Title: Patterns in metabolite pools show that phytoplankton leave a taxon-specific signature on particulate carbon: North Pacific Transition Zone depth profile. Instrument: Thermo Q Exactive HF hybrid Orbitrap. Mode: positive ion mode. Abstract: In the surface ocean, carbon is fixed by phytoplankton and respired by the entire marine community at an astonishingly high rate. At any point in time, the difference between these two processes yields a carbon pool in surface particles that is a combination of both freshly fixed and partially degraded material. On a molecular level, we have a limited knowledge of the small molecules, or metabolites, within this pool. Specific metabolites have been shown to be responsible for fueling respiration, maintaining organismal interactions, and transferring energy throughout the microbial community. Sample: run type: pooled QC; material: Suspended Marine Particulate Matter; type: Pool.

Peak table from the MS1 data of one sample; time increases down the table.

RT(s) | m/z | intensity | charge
60 | 421.233 | 2.9e4 | -
63 | 136.112 | 3.3e4 | -
63 | 121.072 | 3.2e4 | -
63 | 206.129 | 2.9e4 | -
64 | 229.118 | 4.3e4 | -
64 | 366.210 | 3.2e4 | -
64 | 318.170 | 3.1e4 | -
65 | 446.168 | 6.6e4 | -
65 | 236.073 | 5.8e4 | -
65 | 204.113 | 3.9e4 | -
65 | 98.080 | 2.8e4 | -
66 | 540.213 | 3.3e4 | -
68 | 261.160 | 4.0e4 | -
68 | 323.175 | 3.5e4 | -
68 | 211.299 | 3.4e4 | -
68 | 139.988 | 3.3e4 | -
68 | 126.055 | 3.2e4 | -
69 | 550.709 | 6.6e4 | -
69 | 398.374 | 2.8e4 | -
70 | 124.041 | 8.5e4 | -
70 | 115.095 | 3.4e4 | -
70 | 236.910 | 3.4e4 | -
71 | 94.547 | 4.9e4 | -
71 | 111.075 | 3.5e4 | -
71 | 329.125 | 3.1e4 | -
72 | 314.908 | 3.1e4 | -
72 | 867.339 | 3.0e4 | -
73 | 311.020 | 5.5e4 | -
74 | 147.055 | 3.5e4 | -
74 | 435.167 | 3.2e4 | -
74 | 165.139 | 3.2e4 | -
74 | 178.986 | 3.0e4 | -
75 | 244.119 | 3.5e4 | -
75 | 233.140 | 3.0e4 | -
75 | 98.097 | 2.9e4 | -
75 | 272.970 | 7.8e4 | -
75 | 539.712 | 4.4e4 | -
75 | 332.186 | 4.2e4 | -
75 | 145.097 | 3.6e4 | -
75 | 209.103 | 2.9e4 | -
76 | 551.210 | 4.6e4 | -
76 | 143.067 | 3.3e4 | -
78 | 115.087 | 4.0e4 | -
79 | 177.055 | 3.3e4 | -
79 | 167.101 | 3.1e4 | -
82 | 183.113 | 3.5e4 | -
82 | 122.547 | 3.3e4 | -
82 | 284.295 | 3.2e4 | -
83 | 191.129 | 4.6e4 | -
83 | 277.088 | 3.3e4 | -
84 | 275.937 | 2.9e4 | -
84 | 201.113 | 2.8e4 | -
85 | 435.167 | 3.7e4 | -
85 | 400.973 | 3.7e4 | -
85 | 220.133 | 2.9e4 | -
85 | 212.895 | 2.9e4 | -
86 | 156.138 | 3.3e4 | -
86 | 203.129 | 3.1e4 | -
86 | 353.352 | 2.9e4 | -
86 | 180.044 | 3.9e4 | -
86 | 245.150 | 3.3e4 | -
86 | 184.108 | 3.3e4 | -
86 | 160.087 | 2.9e4 | -
87 | 110.080 | 3.0e4 | -
88 | 259.255 | 3.6e4 | -
88 | 226.107 | 3.4e4 | -
89 | 458.883 | 5.3e4 | -
89 | 202.108 | 3.9e4 | -
89 | 73.077 | 3.7e4 | -
89 | 283.165 | 3.2e4 | -
89 | 158.096 | 3.0e4 | -
89 | 133.076 | 3.0e4 | -
89 | 89.080 | 3.0e4 | -
89 | 154.061 | 2.9e4 | -
90 | 145.097 | 3.7e4 | -
90 | 227.212 | 3.2e4 | -
92 | 554.176 | 9.8e4 | -
92 | 702.213 | 5.3e4 | -
92 | 277.180 | 4.8e4 | -
92 | 371.101 | 4.8e4 | -
92 | 322.243 | 4.2e4 | -
92 | 186.222 | 3.3e4 | -
92 | 399.394 | 3.3e4 | -
92 | 209.103 | 3.2e4 | -
92 | 295.190 | 3.0e4 | -
93 | 480.157 | 7.2e4 | -
93 | 628.195 | 6.4e4 | -
93 | 273.185 | 4.4e4 | -
93 | 297.082 | 4.4e4 | -
93 | 320.227 | 3.9e4 | -
93 | 94.547 | 3.8e4 | -
93 | 399.290 | 3.4e4 | -
93 | 421.233 | 3.0e4 | -
93 | 234.134 | 2.9e4 | -
94 | 213.094 | 1.3e5 | -
94 | 333.206 | 1.3e5 | -
94 | 315.195 | 1.1e5 | -
94 | 331.190 | 9.7e4 | -
94 | 357.280 | 7.6e4 | -
94 | 389.112 | 6.3e4 | -
